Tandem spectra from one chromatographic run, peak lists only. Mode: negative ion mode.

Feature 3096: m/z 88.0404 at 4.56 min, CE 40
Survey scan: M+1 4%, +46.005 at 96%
mass:
88.0404 77.3874
abundance:
100 2

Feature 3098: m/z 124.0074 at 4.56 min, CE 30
mass:
124.0074 94.0301 79.9576
abundance:
100 12 26

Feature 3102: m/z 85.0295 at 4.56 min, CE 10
mass:
85.0296 85.0043 84.9908 84.9513
abundance:
8 100 55 10

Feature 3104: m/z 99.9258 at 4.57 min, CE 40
mass:
99.9259 86.4909 63.3708 58.2674
abundance:
100 2 2 2

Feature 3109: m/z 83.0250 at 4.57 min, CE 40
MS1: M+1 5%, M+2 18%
mass:
83.0251 72.6626 68.0016 61.6717 60.8612 55.6050
abundance:
100 2 4 2 2 2

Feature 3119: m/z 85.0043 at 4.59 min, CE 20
mass:
82.2516
abundance:
100

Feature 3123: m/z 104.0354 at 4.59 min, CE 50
mass:
104.0358 74.0247
abundance:
35 100

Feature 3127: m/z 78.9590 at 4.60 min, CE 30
mass:
78.9591 63.4829
abundance:
100 2

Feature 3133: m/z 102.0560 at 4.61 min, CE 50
mass:
102.0559 70.0627 61.9884
abundance:
100 23 26

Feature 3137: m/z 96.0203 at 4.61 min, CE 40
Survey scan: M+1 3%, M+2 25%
mass:
96.0203 69.8090 57.0628
abundance:
100 2 2

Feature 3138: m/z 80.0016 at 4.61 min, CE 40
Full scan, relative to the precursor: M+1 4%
mass:
80.0016 72.1060 70.4409 68.1640 67.8488 66.8221 51.4829 51.4797
abundance:
100 2 2 2 2 2 3 2

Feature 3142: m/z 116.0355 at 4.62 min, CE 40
mass:
116.0354 100.9263 99.9258 85.9389
abundance:
6 7 100 4

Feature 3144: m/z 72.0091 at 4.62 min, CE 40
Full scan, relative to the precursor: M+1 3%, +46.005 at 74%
mass:
72.0092
abundance:
100

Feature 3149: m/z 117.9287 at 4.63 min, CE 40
mass:
117.9287 100.9259 90.0099 74.0248 72.0091
abundance:
24 6 3 100 6

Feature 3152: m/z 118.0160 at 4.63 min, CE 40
mass:
118.0159 100.9258 90.0095 74.0248 72.0091
abundance:
11 7 3 100 5

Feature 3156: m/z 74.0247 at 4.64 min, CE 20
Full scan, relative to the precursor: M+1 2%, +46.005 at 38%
mass:
74.0248 69.9638
abundance:
100 1

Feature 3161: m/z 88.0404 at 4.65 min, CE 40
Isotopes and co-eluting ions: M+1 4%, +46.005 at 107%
mass:
88.0404 59.2834
abundance:
100 3

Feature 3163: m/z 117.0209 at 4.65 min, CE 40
mass:
117.0207 99.9259
abundance:
17 100

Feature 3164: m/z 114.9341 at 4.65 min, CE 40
mass:
114.9342 99.9259 97.9313 86.9548 84.9386 84.9331 71.0137 53.0796
abundance:
100 12 22 2 9 1 2 2

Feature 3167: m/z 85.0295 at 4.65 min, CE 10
mass:
85.0299 57.9938
abundance:
100 18

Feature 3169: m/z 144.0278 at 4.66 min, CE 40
mass:
144.0316 127.0516 117.0208 99.9258 98.0232 90.0099 61.9885
abundance:
100 5 11 65 4 6 14

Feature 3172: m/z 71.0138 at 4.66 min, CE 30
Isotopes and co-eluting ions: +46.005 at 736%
mass:
71.0142
abundance:
100

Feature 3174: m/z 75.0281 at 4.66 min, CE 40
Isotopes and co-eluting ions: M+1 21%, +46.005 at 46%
mass:
75.0281 72.3595 60.5976 55.6533
abundance:
100 8 8 9

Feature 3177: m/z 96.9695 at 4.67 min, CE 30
mass:
96.9696 78.9592 59.0138
abundance:
48 100 6

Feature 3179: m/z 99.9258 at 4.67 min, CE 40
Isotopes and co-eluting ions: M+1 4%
mass:
99.9258 78.8934
abundance:
100 2

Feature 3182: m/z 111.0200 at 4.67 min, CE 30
mass:
111.0202 68.0255
abundance:
100 17

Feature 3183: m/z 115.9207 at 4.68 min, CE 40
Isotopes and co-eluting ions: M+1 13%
mass:
115.9208 99.9258
abundance:
100 36

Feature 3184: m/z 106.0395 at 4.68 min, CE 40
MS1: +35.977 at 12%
mass:
106.0399 76.0290 74.0247
abundance:
64 100 42

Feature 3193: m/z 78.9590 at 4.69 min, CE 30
mass:
78.9592 66.9026 66.5410 61.3705 56.8584 54.6385 52.0335
abundance:
100 7 7 7 6 8 6

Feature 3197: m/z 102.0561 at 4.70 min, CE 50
mass:
102.0562 61.9884
abundance:
72 100

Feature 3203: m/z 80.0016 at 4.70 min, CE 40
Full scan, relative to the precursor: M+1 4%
mass:
80.0017 68.8592 64.0800 60.0818
abundance:
100 2 3 2

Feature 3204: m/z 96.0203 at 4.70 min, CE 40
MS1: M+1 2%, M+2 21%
mass:
96.0204 74.3967 71.1569 63.0118
abundance:
100 2 2 2

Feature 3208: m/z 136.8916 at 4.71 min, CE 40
mass:
136.8917 99.9258 93.0459 93.0344 66.0099
abundance:
100 4 5 2 2

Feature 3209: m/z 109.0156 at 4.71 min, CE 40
mass:
109.0156 66.0100 51.7511
abundance:
100 10 4

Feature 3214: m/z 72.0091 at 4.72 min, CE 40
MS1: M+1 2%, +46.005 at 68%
mass:
72.0091 56.4544
abundance:
100 4

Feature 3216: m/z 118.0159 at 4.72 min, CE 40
mass:
118.0162 100.9260 90.0097 74.0248 72.0091
abundance:
10 100 6 78 5

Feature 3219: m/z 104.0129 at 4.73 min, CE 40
mass:
104.0128 74.0248 72.0092
abundance:
4 100 6

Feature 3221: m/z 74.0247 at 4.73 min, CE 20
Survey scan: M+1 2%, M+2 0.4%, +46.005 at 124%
mass:
74.0247
abundance:
100

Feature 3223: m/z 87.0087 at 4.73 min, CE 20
mass:
87.0087 82.9548
abundance:
100 12

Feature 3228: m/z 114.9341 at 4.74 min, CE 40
mass:
114.9343 99.9261 97.9315 86.9544 84.9390
abundance:
100 8 19 3 5

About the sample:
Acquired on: Thermo Orbitrap Exploris 120
Preparation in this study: Cells extracted with cold 80% methanol, sonicated, dried under nitrogen and reconstituted. HILIC ( Atlantis Premier BEH Z-HILIC) on Orbitrap Exploris 120, negative ESI, m/z 70-1050, MS2 HCD.
Run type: pooled QC
Sample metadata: material: Colon; chromatography: HILIC; Atlantis Premier BEH Z-HILIC Column (2.1 × 100 mm, 1.7 μm)
Project: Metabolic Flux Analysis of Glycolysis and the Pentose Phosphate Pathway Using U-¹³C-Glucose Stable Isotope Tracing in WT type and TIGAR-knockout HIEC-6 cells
